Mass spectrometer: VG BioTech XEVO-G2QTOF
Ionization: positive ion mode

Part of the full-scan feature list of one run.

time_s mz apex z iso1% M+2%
778 134.479 3.3e2 - - -
778 180.990 7.5e2 1 18 -
778 184.963 7.1e2 - - -
778 149.990 6.0e2 - - -
778 145.985 4.0e2 - - -
778 126.960 6.0e2 - - -
778 114.974 5.5e2 - - -
778 206.438 5.3e2 - - -
778 172.957 4.8e2 - - -
778 168.000 3.7e2 - - -
778 176.975 3.5e2 - - -
778 168.484 3.4e2 - - -
778 148.972 3.2e2 - - -
778 263.865 3.9e2 - - -
778 186.939 3.3e2 - - -
778 363.790 3.1e2 - - -
778 114.966 6.0e2 - - -
778 172.995 4.9e2 - - -
778 99.015 4.6e2 - - -
779 138.994 6.8e2 - - -
779 228.935 4.4e2 - - -
779 299.913 3.9e2 - - -
779 227.985 3.7e2 - - -
780 301.890 5.4e2 - - -
780 129.953 3.9e2 - - -
780 152.998 3.3e2 - - -
780 167.983 3.2e2 - - -
780 131.967 7.3e2 - - -
780 125.964 5.3e2 - - -
780 155.993 4.6e2 - - -
780 200.989 3.9e2 - - -
780 148.472 6.5e2 - - -
780 246.862 6.2e2 - - -
780 127.458 5.9e2 - - -
780 281.386 5.0e2 - - -
780 270.881 4.0e2 - - -
780 138.983 3.2e2 - - -
780 262.859 6.0e2 - - -
780 259.887 4.4e2 - - -
780 149.988 4.2e2 - - -
780 299.890 3.8e2 - - -
781 187.956 6.2e2 - - -
781 242.889 4.4e2 - - -
781 89.940 3.5e2 - - -
781 158.005 6.6e2 - - -
781 146.974 6.1e2 - - -
781 195.994 6.3e2 - - -
781 170.981 3.6e2 - - -
781 206.936 3.4e2 - - -
781 184.961 7.6e2 - - -
781 256.891 4.0e2 - - -
781 168.486 3.4e2 - - -
781 139.988 6.2e2 - - -
781 138.990 5.8e2 - - -
781 155.991 3.2e2 - - -
781 276.896 6.9e2 - - -
781 158.001 5.4e2 - - -
781 262.858 5.2e2 - - -
781 178.991 3.6e2 - - -
782 259.888 5.8e2 - - -
782 228.931 4.7e2 - - -
782 114.962 3.4e2 - - -
782 206.436 7.0e2 - - -
782 114.965 6.0e2 - - -
782 282.908 7.4e2 - - -
782 111.969 6.5e2 - - -
782 68.993 4.4e2 - - -
782 253.904 3.4e2 - - -
782 90.009 6.1e2 - - -
782 172.956 3.9e2 - - -
782 94.966 3.5e2 - - -
782 131.932 3.2e2 - - -
782 170.981 3.2e2 - - -
782 242.886 4.2e2 - - -
783 494.818 6.0e2 - - -
783 494.805 6.0e2 - - -
783 126.956 5.1e2 - - -
783 112.519 3.6e2 - - -
783 201.008 5.0e2 - - -
783 145.953 3.9e2 - - -
783 111.523 4.1e2 - - -
783 236.939 3.4e2 - - -
783 127.966 4.3e2 - - -
783 172.999 3.5e2 - - -
783 127.459 4.8e2 - - -
783 227.982 4.2e2 - - -
783 109.026 3.8e2 - - -
783 451.791 3.1e2 - - -
783 304.884 5.6e2 - - -
784 282.909 5.0e2 - - -
784 124.957 3.5e2 - - -
784 266.885 3.5e2 - - -
784 246.867 3.4e2 - - -
784 127.455 3.8e2 - - -
784 146.972 4.1e2 - - -
784 160.966 5.1e2 - - -
784 263.865 4.4e2 - - -
784 299.916 3.3e2 - - -
784 115.964 3.4e2 - - -
785 117.928 4.3e2 - - -
785 131.930 3.1e2 - - -
785 276.897 7.3e2 - - -
785 139.987 5.0e2 - - -
785 242.891 3.9e2 - - -
785 97.959 3.2e2 - - -
785 137.965 3.8e2 - - -
785 155.976 3.2e2 - - -
785 170.468 5.9e2 - - -
785 170.978 3.4e2 - - -
785 178.991 3.2e2 - - -
785 262.858 6.8e2 - - -
785 158.003 4.7e2 - - -
785 126.958 4.2e2 - - -
785 138.996 3.3e2 - - -
785 160.962 3.3e2 - - -
786 304.891 6.7e2 - - -
786 304.884 4.1e2 - - -
786 263.869 3.9e2 - - -
786 89.942 3.5e2 - - -
786 494.805 5.4e2 - - -
786 246.864 6.0e2 - - -
786 158.006 4.4e2 - - -
786 186.983 4.7e2 - - -
786 115.964 3.4e2 - - -
786 125.964 3.3e2 - - -
787 148.977 4.4e2 - - -
787 471.797 3.6e2 - - -
787 153.012 3.5e2 - - -
787 294.860 3.2e2 - - -
787 263.863 4.5e2 - - -
787 90.508 3.5e2 - - -
787 160.966 4.4e2 - - -
787 111.522 3.6e2 - - -
787 170.472 4.4e2 - - -
787 408.787 7.3e2 - - -
787 126.959 3.6e2 - - -
787 155.004 3.4e2 - - -
788 494.812 4.7e2 - - -
788 137.965 4.4e2 - - -
788 256.892 3.2e2 - - -
788 89.942 3.5e2 - - -
788 160.960 3.3e2 - - -
788 90.507 3.8e2 - - -
788 160.966 3.4e2 - - -
788 140.998 3.3e2 - - -
788 184.963 5.5e2 - - -
788 200.972 3.1e2 - - -
789 246.864 5.1e2 - - -
789 186.986 3.5e2 - - -
789 180.988 3.2e2 - - -
790 171.148 3.4e2 - - -
790 99.014 3.4e2 - - -
790 236.937 3.3e2 - - -
791 131.968 6.0e2 - - -
791 276.896 5.6e2 - - -
791 263.869 5.6e2 - - -
791 304.887 3.9e2 - - -
791 184.962 5.4e2 - - -
791 453.790 4.7e2 - - -
791 149.960 3.6e2 - - -
791 241.886 7.4e2 - - -
791 263.864 4.3e2 - - -
791 256.891 3.2e2 - - -
791 128.969 3.4e2 - - -
792 408.792 3.8e2 - - -
792 137.965 3.6e2 - - -
792 453.784 4.3e2 - - -
792 111.985 5.4e2 - - -
792 259.890 5.2e2 - - -
792 280.864 3.1e2 - - -
792 275.891 6.0e2 - - -
792 241.888 4.1e2 - - -
792 110.521 3.9e2 - - -
793 118.943 5.3e2 - - -
793 263.867 4.0e2 1 25 -
793 304.889 5.0e2 - - -
793 114.976 3.4e2 - - -
793 453.782 4.8e2 - - -
793 140.994 3.7e2 - - -
793 90.508 3.2e2 - - -
794 241.882 6.8e2 1 28 -
794 137.965 3.7e2 - - -
794 241.885 7.1e2 - - -
794 453.787 4.9e2 - - -
794 187.958 4.6e2 - - -
794 263.865 5.6e2 - - -
794 187.961 5.8e2 - - -
794 158.004 5.4e2 - - -
795 182.961 6.6e2 - - -
795 186.983 4.9e2 - - -
795 453.791 3.9e2 - - -
796 184.961 4.0e2 - - -
796 471.799 3.1e2 - - -
796 90.507 3.2e2 - - -
796 112.019 3.9e2 - - -
796 89.941 4.0e2 - - -
796 408.792 3.7e2 - - -
796 146.934 3.1e2 - - -
796 149.956 3.6e2 - - -
797 199.989 5.5e2 - - -
797 304.893 3.7e2 - - -
797 453.783 3.9e2 - - -
797 276.900 3.3e2 - - -
797 142.959 6.9e2 - - -
797 262.859 5.4e2 - - -
797 112.017 3.8e2 - - -
798 147.970 3.3e2 - - -
798 154.968 6.3e2 - - -
798 145.955 4.7e2 - - -
798 408.787 3.5e2 - - -
798 140.996 3.5e2 - - -
799 98.513 6.2e2 - - -
799 241.883 4.5e2 - - -
799 184.963 3.9e2 - - -
799 111.984 4.1e2 - - -
799 184.986 6.4e2 - - -
799 146.938 3.1e2 - - -
799 161.970 3.1e2 - - -
799 128.972 4.5e2 - - -
799 137.965 3.1e2 - - -
799 199.987 4.1e2 - - -
800 114.968 5.7e2 - - -
800 276.896 3.3e2 - - -
800 453.786 3.2e2 - - -
800 262.857 6.5e2 - - -
800 241.885 5.0e2 - - -
800 158.003 4.4e2 - - -
801 235.871 4.2e2 - - -
801 187.957 4.1e2 - - -
801 186.979 3.6e2 - - -
801 275.890 3.7e2 - - -
801 171.151 3.4e2 - - -
801 199.986 5.7e2 - - -
801 187.964 3.9e2 - - -
801 199.990 3.1e2 - - -
801 263.863 4.1e2 - - -
802 137.965 3.3e2 - - -
802 263.868 3.1e2 - - -
803 184.960 3.8e2 - - -
803 303.884 4.8e2 - - -
803 453.782 4.3e2 - - -
803 262.855 3.4e2 - - -
804 258.888 7.2e2 - - -
804 111.021 5.8e2 - - -
804 161.970 3.2e2 - - -
804 187.960 4.2e2 - - -
805 140.994 3.8e2 - - -
805 241.886 3.4e2 - - -
805 241.882 4.4e2 - - -
805 303.881 3.2e2 - - -
805 161.970 5.0e2 - - -
805 262.858 4.2e2 - - -
806 199.989 3.5e2 - - -
806 187.962 3.4e2 - - -
806 145.955 5.2e2 - - -
806 303.885 4.3e2 - - -
806 131.972 3.4e2 - - -
806 89.940 3.3e2 - - -
807 112.020 3.7e2 - - -
807 184.961 3.3e2 - - -
807 154.993 3.2e2 - - -
807 111.022 4.0e2 - - -
807 453.786 3.3e2 - - -
808 303.883 4.8e2 - - -
808 262.857 3.4e2 - - -
808 187.960 3.2e2 - - -
808 263.864 4.8e2 - - -
808 241.886 5.6e2 - - -
808 182.961 4.4e2 - - -
808 263.868 3.3e2 - - -
808 258.889 5.4e2 - - -
808 187.963 3.5e2 - - -
809 111.020 4.2e2 - - -
809 142.959 5.0e2 - - -
809 111.022 3.3e2 - - -
810 136.953 3.6e2 - - -
810 262.856 3.9e2 - - -
811 184.987 6.2e2 - - -
811 303.886 3.2e2 - - -
812 161.970 3.6e2 - - -
812 140.997 3.6e2 - - -
812 182.962 4.4e2 - - -
812 258.885 5.0e2 - - -
812 235.872 4.2e2 - - -
812 187.960 3.7e2 - - -
813 146.937 4.2e2 - - -
813 187.958 4.4e2 - - -
813 263.866 4.2e2 - - -
814 184.962 3.2e2 - - -
814 89.508 3.2e2 - - -
814 114.970 4.6e2 - - -
815 146.941 4.1e2 - - -
815 187.963 4.2e2 - - -
816 136.951 3.7e2 - - -
816 164.947 3.4e2 - - -
816 133.952 3.5e2 - - -
816 241.885 3.9e2 - - -
816 114.971 3.9e2 - - -
816 100.933 3.2e2 - - -
817 258.888 5.4e2 - - -
817 154.968 3.8e2 - - -
817 140.997 3.6e2 - - -
817 161.971 3.6e2 - - -
817 182.966 3.5e2 - - -
818 146.933 3.3e2 - - -
818 158.002 3.3e2 - - -
819 146.938 4.1e2 - - -
819 187.960 3.4e2 - - -
819 145.955 5.6e2 - - -
819 263.868 3.2e2 - - -
819 258.884 3.4e2 - - -
820 169.977 3.2e2 - - -
821 146.935 3.7e2 1 20 -
821 241.883 3.7e2 - - -
821 164.947 3.2e2 - - -
821 171.151 3.5e2 - - -
821 114.972 3.4e2 - - -
822 187.960 3.4e2 - - -
822 136.947 3.5e2 - - -
822 184.987 4.2e2 - - -
823 146.939 4.4e2 - - -
823 182.959 3.4e2 - - -
823 161.970 4.6e2 - - -
823 182.986 6.0e2 - - -
823 114.970 4.0e2 - - -
823 159.972 3.6e2 - - -
823 182.965 3.8e2 1 16 -
824 263.866 3.1e2 - - -
824 156.967 4.5e2 - - -
824 187.964 3.5e2 - - -
825 161.969 4.1e2 - - -
826 146.938 5.0e2 - - -
826 156.965 4.1e2 - - -
826 258.890 3.4e2 - - -
827 184.963 3.2e2 - - -
827 142.960 5.4e2 - - -
827 182.963 3.3e2 - - -
828 159.966 6.9e2 - - -
829 156.969 4.0e2 - - -
830 142.961 4.4e2 - - -
830 136.954 4.0e2 - - -
830 89.941 3.5e2 - - -
830 159.972 6.0e2 - - -
831 241.889 3.3e2 - - -
831 142.958 3.8e2 - - -
832 136.948 3.3e2 - - -
832 145.956 5.2e2 - - -
832 156.969 4.5e2 - - -
832 184.988 4.6e2 - - -
833 161.971 4.1e2 - - -
833 187.962 3.3e2 - - -
833 258.887 3.3e2 - - -
834 136.954 3.2e2 - - -
835 182.963 3.2e2 - - -
835 161.970 3.2e2 - - -
835 159.964 5.8e2 - - -
835 136.952 3.2e2 - - -
835 159.972 5.7e2 - - -
836 156.967 4.1e2 - - -
836 154.967 3.2e2 - - -
836 184.985 3.2e2 - - -
836 100.933 3.1e2 - - -
838 182.964 3.1e2 - - -
838 161.971 3.6e2 - - -
838 241.885 3.3e2 - - -
839 159.965 6.1e2 - - -
839 142.963 5.5e2 - - -
839 159.972 4.1e2 - - -
840 156.965 3.8e2 - - -
840 139.964 5.3e2 - - -
840 142.960 4.3e2 - - -
841 146.938 5.0e2 - - -
842 136.949 3.3e2 - - -
842 97.969 4.7e2 - - -
843 184.986 3.5e2 - - -
843 187.962 3.6e2 - - -
843 145.955 5.4e2 - - -
844 156.969 3.2e2 - - -
845 96.962 5.1e2 - - -
845 146.939 3.9e2 - - -
845 161.970 3.5e2 - - -
845 182.985 3.9e2 1 18 -
846 156.967 3.7e2 - - -
846 164.945 3.4e2 - - -
846 142.961 5.6e2 - - -
847 145.955 3.7e2 - - -
848 187.964 3.3e2 - - -
848 182.986 4.5e2 - - -
849 161.969 3.6e2 - - -
849 136.952 4.0e2 - - -
849 184.985 3.8e2 - - -
849 159.972 5.3e2 - - -
850 97.970 5.3e2 - - -
850 146.939 4.3e2 - - -
850 139.966 4.5e2 - - -
850 142.965 3.9e2 - - -
850 184.989 3.3e2 - - -
851 139.963 3.5e2 - - -
853 159.964 7.4e2 - - -
853 182.963 3.4e2 - - -
